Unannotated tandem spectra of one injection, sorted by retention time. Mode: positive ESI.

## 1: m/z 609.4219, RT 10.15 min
108.086 (19), 175.136 (22), 313.204 (27), 351.233 (18), 380.251 (22)
389.257 (39), 409.276 (33), 409.767 (20), 438.293 (31), 447.296 (59)
496.338 (20), 496.841 (16), 505.345 (55), 516.364 (16), 525.855 (18)
563.392 (15), 606.402 (17), 609.421 (1000)

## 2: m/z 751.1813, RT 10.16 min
89.062 (17), 133.090 (36), 177.111 (18), 209.127 (16), 363.199 (16)
388.249 (19), 417.267 (18), 424.773 (16), 505.322 (18), 579.395 (17)
607.410 (16), 702.478 (27), 702.812 (23), 703.483 (21), 708.230 (32)
708.463 (23), 748.077 (17), 751.181 (1000)

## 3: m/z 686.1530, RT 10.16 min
117.091 (480), 333.191 (419), 380.246 (361), 381.241 (430), 389.255 (379)
447.298 (404), 467.311 (387), 468.304 (1000), 468.805 (369), 497.327 (520)
497.825 (401), 505.344 (364), 507.319 (430), 563.380 (469), 681.457 (377)
682.455 (627), 682.793 (604), 683.138 (455)

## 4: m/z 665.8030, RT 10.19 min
99.084 (645), 117.094 (964), 191.132 (554), 271.156 (585), 331.211 (534)
380.250 (740), 388.251 (1000), 389.254 (716), 405.251 (881), 409.277 (554)
417.270 (760), 438.292 (789), 446.290 (954), 446.793 (613), 475.314 (526)
505.343 (714), 562.378 (523), 563.378 (637)

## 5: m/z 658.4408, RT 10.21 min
87.046 (12), 117.091 (11), 361.221 (16), 366.224 (11), 419.261 (11)
424.267 (13), 429.286 (11), 438.283 (12), 447.291 (27), 453.291 (12)
467.310 (21), 482.313 (22), 505.329 (13), 563.377 (17), 593.385 (16)
621.417 (14), 651.421 (12), 658.441 (1000)

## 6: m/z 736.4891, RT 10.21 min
133.085 (15), 233.173 (12), 405.241 (16), 409.262 (13), 431.275 (18)
433.275 (14), 446.274 (12), 447.281 (17), 482.308 (14), 505.337 (15)
525.344 (13), 658.423 (12), 672.813 (12), 688.119 (18), 696.947 (16)
697.192 (16), 725.455 (13), 736.488 (1000)

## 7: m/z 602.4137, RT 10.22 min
117.090 (560), 175.132 (311), 313.200 (300), 331.207 (311), 351.225 (525)
380.245 (609), 380.739 (335), 389.249 (820), 409.266 (457), 438.283 (1000)
447.288 (818), 467.301 (593), 467.803 (421), 487.317 (312), 496.329 (335)
496.822 (497), 505.335 (442), 563.375 (415)

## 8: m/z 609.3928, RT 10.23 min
115.075 (13), 117.087 (20), 322.192 (11), 331.196 (13), 351.211 (15)
371.232 (22), 380.227 (14), 389.233 (27), 409.254 (25), 438.272 (16)
445.266 (15), 447.275 (46), 467.792 (13), 505.319 (16), 563.365 (19)
583.367 (13), 606.135 (16), 609.392 (1000)

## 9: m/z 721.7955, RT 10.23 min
177.106 (17), 179.112 (21), 380.236 (19), 388.235 (27), 424.249 (19)
431.255 (16), 447.279 (18), 461.274 (18), 497.302 (17), 504.316 (23)
563.379 (16), 621.393 (16), 651.403 (15), 672.759 (16), 673.427 (24)
673.760 (20), 679.434 (17), 721.795 (1000)

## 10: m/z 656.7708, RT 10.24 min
117.088 (487), 157.117 (618), 175.127 (540), 361.209 (472), 366.215 (491)
375.220 (513), 380.235 (482), 389.241 (782), 395.237 (1000), 395.740 (523)
409.251 (506), 419.252 (714), 447.278 (605), 448.283 (920), 453.282 (712)
505.316 (937), 563.359 (772), 651.409 (644)

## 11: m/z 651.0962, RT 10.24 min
117.087 (593), 147.098 (605), 175.128 (639), 313.191 (474), 361.208 (472)
373.227 (649), 380.233 (564), 381.242 (456), 389.240 (490), 395.237 (802)
419.248 (649), 424.759 (858), 438.270 (487), 438.772 (438), 447.278 (825)
453.279 (799), 482.304 (1000), 524.316 (464)

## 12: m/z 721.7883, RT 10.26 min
117.087 (15), 177.109 (21), 233.167 (17), 381.220 (15), 403.735 (15)
410.244 (17), 432.255 (16), 435.245 (17), 447.276 (15), 461.274 (25)
490.284 (21), 496.295 (17), 519.307 (16), 548.825 (15), 554.344 (17)
665.420 (16), 679.429 (18), 721.788 (1000)

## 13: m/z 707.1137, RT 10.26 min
117.086 (28), 233.167 (19), 395.237 (28), 410.240 (23), 419.243 (19)
438.267 (19), 447.271 (21), 453.284 (17), 477.278 (25), 482.287 (18)
511.313 (24), 525.325 (17), 658.081 (17), 658.419 (23), 658.751 (18)
679.435 (17), 705.111 (18), 707.113 (1000)

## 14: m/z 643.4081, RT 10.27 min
117.086 (34), 173.104 (24), 175.126 (27), 373.221 (31), 389.232 (42)
400.235 (29), 402.253 (24), 409.753 (25), 447.274 (45), 448.279 (26)
460.276 (28), 467.289 (24), 489.289 (31), 505.305 (28), 506.307 (29)
547.853 (24), 607.374 (45), 643.406 (1000)

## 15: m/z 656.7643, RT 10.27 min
157.093 (761), 175.126 (884), 322.195 (620), 361.205 (780), 371.224 (735)
409.248 (832), 419.240 (880), 424.252 (776), 438.267 (661), 447.275 (1000)
460.285 (713), 467.292 (597), 482.296 (959), 505.313 (892), 563.359 (724)
621.391 (630), 651.404 (914), 653.409 (839)

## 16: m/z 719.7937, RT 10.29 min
117.085 (536), 313.183 (309), 374.207 (402), 380.227 (393), 402.238 (482)
438.263 (390), 460.263 (355), 461.268 (403), 490.286 (524), 497.300 (391)
505.314 (503), 519.313 (424), 606.360 (321), 621.385 (367), 716.100 (402)
716.437 (1000), 716.769 (805), 717.104 (430)

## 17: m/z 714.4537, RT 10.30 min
133.080 (466), 151.077 (438), 177.104 (836), 389.228 (521), 432.252 (481)
433.254 (469), 461.266 (654), 467.282 (507), 490.284 (517), 490.790 (606)
539.314 (411), 577.349 (445), 658.072 (817), 658.417 (1000), 658.742 (860)
692.098 (447), 692.424 (457), 712.452 (421)

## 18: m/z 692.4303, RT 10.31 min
87.038 (19), 115.070 (22), 117.084 (19), 190.894 (18), 347.184 (20)
380.230 (17), 402.240 (20), 405.223 (33), 446.264 (26), 467.284 (18)
504.296 (20), 505.307 (28), 562.330 (19), 563.342 (19), 643.392 (18)
643.725 (18), 653.903 (17), 692.429 (1000)

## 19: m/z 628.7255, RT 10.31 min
186.113 (26), 313.182 (22), 342.190 (37), 369.208 (21), 380.222 (26)
409.246 (37), 433.255 (21), 438.263 (24), 447.267 (25), 467.281 (50)
487.295 (21), 496.300 (22), 497.300 (23), 505.304 (20), 563.342 (28)
621.388 (31), 622.392 (22), 628.725 (1000)

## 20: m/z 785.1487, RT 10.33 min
117.086 (53), 175.124 (35), 217.119 (32), 349.166 (32), 403.221 (60)
432.760 (32), 433.260 (38), 475.280 (52), 477.269 (35), 702.406 (47)
706.768 (41), 707.103 (38), 721.780 (67), 736.451 (62), 736.775 (41)
736.788 (38), 737.113 (67), 785.150 (1000)

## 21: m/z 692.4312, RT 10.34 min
117.085 (19), 190.894 (14), 330.183 (13), 409.250 (15), 438.258 (18)
446.263 (12), 447.265 (14), 460.269 (13), 463.257 (12), 475.779 (20)
504.298 (15), 504.806 (17), 505.308 (22), 582.349 (12), 621.381 (12)
644.071 (14), 679.418 (15), 692.430 (1000)

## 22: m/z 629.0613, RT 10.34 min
117.086 (18), 175.122 (22), 313.190 (24), 331.188 (21), 380.727 (21)
389.228 (50), 409.244 (50), 438.770 (35), 447.269 (67), 467.280 (23)
496.300 (39), 505.306 (31), 525.324 (21), 563.346 (35), 603.364 (17)
621.381 (30), 622.391 (21), 629.060 (1000)

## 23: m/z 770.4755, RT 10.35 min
157.113 (41), 191.120 (23), 380.209 (24), 405.236 (24), 409.749 (27)
410.235 (24), 417.246 (27), 418.225 (23), 482.797 (23), 496.282 (23)
511.307 (26), 548.325 (27), 721.451 (58), 721.784 (65), 722.119 (27)
722.453 (28), 723.111 (27), 770.474 (1000)

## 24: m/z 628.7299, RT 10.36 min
117.087 (13), 313.183 (14), 351.207 (25), 380.226 (19), 380.724 (15)
389.233 (25), 390.234 (12), 409.248 (12), 438.273 (19), 447.271 (35)
448.282 (12), 467.285 (12), 496.309 (22), 496.806 (16), 505.310 (28)
563.352 (33), 621.391 (27), 628.730 (1000)

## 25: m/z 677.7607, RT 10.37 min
157.097 (35), 157.114 (24), 313.188 (25), 366.215 (25), 389.229 (29)
438.268 (32), 447.275 (41), 496.304 (26), 505.311 (30), 554.331 (24)
563.352 (31), 628.729 (30), 629.057 (61), 651.398 (32), 674.907 (27)
675.163 (51), 675.401 (28), 677.760 (1000)

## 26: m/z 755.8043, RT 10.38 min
99.075 (24), 216.123 (23), 419.236 (26), 453.273 (40), 613.879 (24)
663.407 (23), 681.408 (23), 692.093 (26), 701.772 (31), 706.764 (46)
707.097 (23), 707.443 (70), 707.779 (33), 712.193 (31), 750.537 (30)
753.460 (28), 754.141 (42), 755.805 (1000)

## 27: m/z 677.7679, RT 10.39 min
117.088 (14), 157.117 (13), 342.202 (15), 361.206 (18), 380.231 (14)
389.239 (22), 419.252 (15), 447.276 (23), 453.279 (13), 477.284 (19)
505.314 (18), 593.368 (13), 621.400 (19), 629.076 (13), 629.399 (22)
675.168 (16), 675.669 (13), 677.768 (1000)

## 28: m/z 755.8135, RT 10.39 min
99.078 (29), 347.182 (16), 417.249 (18), 468.283 (21), 491.305 (15)
504.806 (15), 505.304 (19), 599.368 (21), 701.789 (15), 707.115 (25)
707.450 (21), 708.124 (21), 711.430 (23), 711.936 (15), 712.182 (16)
750.866 (16), 753.488 (15), 755.813 (1000)

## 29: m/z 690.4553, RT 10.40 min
117.089 (619), 330.193 (673), 380.232 (768), 388.226 (784), 388.736 (663)
417.249 (866), 433.257 (924), 438.272 (803), 446.266 (851), 447.275 (793)
463.272 (774), 505.316 (835), 621.389 (854), 679.442 (886), 687.104 (746)
687.432 (679), 687.764 (1000), 688.437 (746)

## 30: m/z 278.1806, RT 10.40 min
91.054 (319), 105.066 (416), 115.051 (199), 117.066 (660), 129.067 (285)
155.081 (328), 178.071 (404), 179.081 (372), 191.080 (1000), 192.084 (242)
203.080 (335), 204.086 (359), 205.093 (720), 217.094 (203), 218.102 (599)
231.104 (197), 233.125 (533), 234.128 (201)

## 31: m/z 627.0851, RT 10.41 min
313.190 (366), 331.198 (457), 351.212 (415), 380.232 (451), 389.236 (696)
409.247 (413), 409.754 (319), 429.262 (335), 438.271 (554), 438.773 (571)
447.277 (1000), 466.784 (370), 467.292 (511), 505.316 (717), 563.357 (730)
621.396 (971), 622.398 (408), 624.357 (380)

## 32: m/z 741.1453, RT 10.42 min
157.115 (23), 238.814 (21), 373.223 (20), 374.213 (19), 391.225 (21)
475.283 (23), 497.309 (20), 521.330 (34), 563.376 (32), 665.431 (20)
692.117 (31), 692.452 (65), 692.781 (50), 693.114 (33), 693.444 (21)
695.424 (20), 700.682 (20), 741.146 (1000)

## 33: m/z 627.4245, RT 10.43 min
117.090 (965), 175.127 (748), 233.167 (467), 313.188 (457), 342.209 (472)
371.232 (447), 380.232 (444), 389.240 (711), 409.254 (496), 409.760 (477)
438.274 (664), 438.780 (543), 447.285 (1000), 505.320 (963), 554.358 (640)
563.366 (946), 564.362 (625), 621.403 (965)

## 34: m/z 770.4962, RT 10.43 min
133.080 (39), 331.208 (36), 381.233 (37), 396.242 (37), 438.276 (48)
447.273 (47), 476.280 (40), 505.318 (51), 534.826 (57), 629.062 (35)
677.779 (40), 726.136 (88), 726.464 (52), 727.153 (52), 737.479 (41)
738.480 (42), 766.493 (42), 770.496 (1000)

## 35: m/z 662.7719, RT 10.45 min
117.089 (36), 197.112 (39), 313.195 (21), 375.229 (44), 389.239 (20)
409.257 (19), 431.275 (40), 433.268 (33), 438.275 (22), 447.281 (39)
461.289 (27), 477.396 (22), 496.319 (27), 517.323 (19), 563.370 (31)
621.408 (24), 643.768 (20), 662.770 (1000)

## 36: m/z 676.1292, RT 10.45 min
172.107 (712), 186.124 (686), 361.210 (623), 389.244 (884), 395.247 (707)
409.757 (992), 419.251 (1000), 424.261 (781), 438.274 (625), 447.281 (815)
453.289 (586), 482.810 (581), 496.818 (615), 505.326 (805), 563.364 (989)
621.405 (844), 628.748 (609), 651.415 (607)

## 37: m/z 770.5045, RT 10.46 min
99.079 (49), 133.085 (65), 157.119 (53), 215.139 (52), 438.785 (45)
447.278 (47), 496.328 (45), 525.339 (46), 563.356 (49), 629.494 (44)
711.487 (53), 726.135 (165), 726.478 (269), 726.810 (110), 727.142 (44)
737.499 (68), 765.309 (45), 770.503 (1000)

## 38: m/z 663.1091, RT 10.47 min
317.189 (14), 389.248 (18), 402.255 (24), 409.263 (17), 409.760 (18)
431.278 (18), 431.768 (17), 433.270 (17), 438.279 (16), 460.296 (16)
467.299 (30), 489.315 (19), 491.310 (20), 505.324 (22), 563.372 (14)
607.397 (18), 621.409 (28), 663.110 (1000)

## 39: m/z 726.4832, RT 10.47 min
380.241 (13), 389.248 (14), 391.227 (16), 410.254 (15), 446.280 (21)
468.291 (19), 496.314 (15), 497.313 (17), 505.328 (17), 535.341 (14)
555.347 (17), 677.440 (14), 677.781 (14), 678.126 (25), 678.452 (14)
689.713 (16), 723.495 (14), 726.484 (1000)

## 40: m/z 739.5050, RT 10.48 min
117.090 (627), 313.196 (595), 389.247 (550), 403.239 (701), 409.262 (582)
432.267 (788), 461.294 (710), 462.288 (476), 467.299 (531), 563.369 (582)
606.897 (521), 621.404 (489), 679.446 (531), 692.474 (521), 735.814 (663)
736.149 (1000), 736.480 (913), 736.845 (579)

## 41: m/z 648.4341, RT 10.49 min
115.075 (33), 117.092 (32), 157.101 (50), 186.124 (60), 233.170 (43)
255.152 (53), 380.246 (103), 409.257 (39), 447.283 (54), 467.301 (41)
467.803 (35), 487.316 (32), 491.306 (44), 525.339 (51), 564.376 (41)
629.098 (42), 645.914 (42), 648.434 (1000)

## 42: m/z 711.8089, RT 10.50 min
117.091 (24), 361.216 (18), 371.237 (20), 373.230 (18), 380.236 (28)
409.260 (21), 417.262 (23), 446.284 (30), 447.288 (23), 489.303 (22)
505.332 (18), 533.341 (30), 662.773 (33), 663.110 (21), 663.446 (47)
667.681 (23), 679.457 (19), 711.809 (1000)

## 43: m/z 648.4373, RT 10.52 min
117.092 (23), 255.154 (15), 331.209 (21), 351.216 (18), 380.240 (21)
389.250 (14), 409.263 (30), 409.775 (17), 438.285 (22), 447.289 (38)
503.309 (15), 505.331 (19), 525.347 (14), 563.371 (32), 621.415 (26)
645.425 (21), 645.679 (14), 648.436 (1000)

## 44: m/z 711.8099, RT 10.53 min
117.091 (14), 331.213 (13), 361.215 (15), 371.234 (13), 380.236 (16)
429.272 (13), 467.310 (13), 504.321 (18), 505.330 (13), 511.331 (14)
533.336 (15), 662.776 (16), 663.116 (20), 663.443 (14), 665.438 (23)
667.937 (13), 679.454 (15), 711.811 (1000)

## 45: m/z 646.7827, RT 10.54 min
215.143 (423), 233.177 (543), 313.195 (558), 351.220 (366), 380.244 (747)
389.249 (1000), 400.763 (495), 409.264 (826), 438.283 (869), 438.785 (420)
447.288 (752), 467.303 (562), 467.814 (381), 496.332 (555), 496.831 (370)
505.329 (908), 563.369 (466), 621.416 (532)

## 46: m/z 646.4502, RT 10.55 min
117.092 (390), 175.134 (425), 313.195 (571), 331.207 (405), 351.226 (455)
380.245 (274), 389.249 (1000), 409.265 (551), 409.768 (390), 438.289 (438)
438.787 (562), 447.290 (599), 467.304 (603), 467.811 (342), 496.330 (314)
505.336 (607), 563.371 (605), 621.414 (771)

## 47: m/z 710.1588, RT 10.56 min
117.090 (940), 351.225 (575), 388.239 (785), 389.248 (537), 405.246 (516)
409.265 (582), 417.259 (521), 447.291 (790), 504.328 (560), 505.334 (881)
563.370 (771), 621.418 (537), 637.404 (625), 662.782 (712), 663.113 (564)
663.443 (1000), 663.778 (614), 667.699 (616)

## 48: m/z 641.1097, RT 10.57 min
117.091 (531), 157.122 (352), 233.174 (332), 313.199 (347), 331.209 (436)
342.217 (284), 351.223 (446), 371.240 (440), 380.244 (730), 389.249 (684)
409.264 (870), 438.286 (597), 438.788 (412), 447.290 (778), 467.305 (1000)
496.323 (380), 525.340 (655), 563.377 (641)

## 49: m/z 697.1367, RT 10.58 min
117.091 (19), 190.903 (19), 361.219 (19), 389.254 (21), 395.252 (19)
419.265 (19), 424.267 (21), 447.294 (22), 453.292 (36), 467.311 (19)
482.310 (19), 496.831 (21), 511.323 (23), 593.392 (19), 648.439 (21)
648.773 (20), 656.439 (19), 697.138 (1000)

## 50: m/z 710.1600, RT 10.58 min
115.076 (420), 117.091 (490), 389.248 (568), 446.284 (815), 446.787 (426)
447.290 (611), 463.287 (540), 467.307 (492), 475.806 (430), 504.325 (1000)
511.337 (496), 533.847 (512), 563.378 (532), 621.412 (446), 662.775 (831)
663.119 (673), 663.457 (462), 679.461 (605)

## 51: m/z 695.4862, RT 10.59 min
99.081 (290), 157.105 (290), 389.254 (302), 424.271 (323), 424.774 (296)
447.294 (648), 453.289 (463), 482.310 (431), 496.333 (401), 496.830 (321)
540.357 (604), 621.412 (385), 648.103 (1000), 648.434 (787), 648.772 (519)
649.103 (362), 656.684 (353), 692.459 (274)

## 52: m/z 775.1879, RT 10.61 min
117.091 (49), 417.251 (29), 482.314 (33), 490.315 (57), 491.307 (30)
512.313 (33), 635.412 (35), 648.097 (45), 663.120 (29), 696.814 (62)
697.138 (32), 711.804 (51), 712.170 (31), 726.159 (66), 726.486 (76)
727.506 (32), 771.073 (32), 775.189 (1000)

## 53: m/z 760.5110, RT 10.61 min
117.089 (28), 343.214 (33), 373.234 (39), 461.279 (29), 497.317 (28)
511.335 (34), 511.848 (37), 555.369 (29), 637.411 (28), 648.812 (29)
696.794 (31), 697.137 (28), 711.480 (148), 711.815 (47), 712.145 (120)
712.479 (52), 712.816 (46), 760.513 (1000)

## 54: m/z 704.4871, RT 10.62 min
117.092 (208), 186.126 (186), 233.173 (193), 359.221 (269), 405.244 (180)
446.285 (230), 504.327 (195), 533.346 (168), 562.366 (174), 563.380 (204)
648.103 (882), 648.438 (1000), 648.774 (463), 649.105 (183), 663.115 (164)
682.126 (333), 682.465 (184), 702.465 (164)

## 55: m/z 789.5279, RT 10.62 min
117.090 (118), 177.122 (90), 300.168 (86), 353.946 (95), 371.241 (95)
389.228 (110), 467.816 (85), 505.324 (111), 629.106 (93), 679.484 (93)
704.210 (91), 711.474 (86), 711.833 (88), 745.505 (160), 745.833 (96)
746.169 (143), 746.498 (111), 789.531 (1000)

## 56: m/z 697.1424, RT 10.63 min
175.134 (12), 313.200 (15), 337.212 (10), 409.266 (12), 419.261 (13)
424.271 (17), 447.295 (13), 467.304 (18), 467.808 (10), 477.304 (11)
482.819 (11), 511.333 (12), 593.405 (13), 648.444 (12), 648.776 (17)
651.433 (16), 693.713 (14), 697.143 (1000)

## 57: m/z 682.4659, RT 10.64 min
117.091 (23), 175.132 (21), 233.177 (22), 375.240 (22), 389.256 (25)
402.268 (21), 429.282 (20), 438.789 (22), 447.288 (26), 466.307 (23)
489.826 (27), 505.336 (41), 662.784 (24), 667.435 (32), 678.711 (25)
678.956 (34), 679.458 (22), 682.467 (1000)

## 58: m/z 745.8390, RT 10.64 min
115.076 (35), 117.092 (35), 389.256 (32), 402.251 (34), 409.261 (36)
449.272 (32), 482.810 (34), 569.375 (39), 648.433 (38), 696.811 (92)
697.136 (157), 697.474 (156), 697.802 (68), 703.957 (45), 704.712 (27)
726.140 (30), 741.829 (42), 745.839 (1000)

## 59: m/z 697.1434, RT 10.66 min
99.083 (10), 117.094 (14), 157.101 (10), 361.223 (12), 380.249 (12)
409.269 (15), 419.262 (13), 447.297 (11), 453.799 (15), 467.312 (12)
482.316 (10), 489.323 (12), 525.356 (10), 540.360 (11), 563.374 (12)
648.102 (11), 648.447 (16), 697.143 (1000)

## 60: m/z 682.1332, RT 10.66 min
99.081 (14), 179.118 (15), 317.197 (19), 373.750 (16), 375.234 (17)
389.255 (17), 433.287 (20), 447.290 (28), 448.298 (18), 460.796 (24)
491.325 (28), 505.336 (18), 621.421 (17), 667.433 (16), 678.968 (17)
679.468 (32), 679.944 (15), 682.134 (1000)

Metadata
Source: Mus musculus
MS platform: maXis
Treatment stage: Treatment
Treatment: HMO in drinking water
Time: day of treatment: d5
Material: feces
Method: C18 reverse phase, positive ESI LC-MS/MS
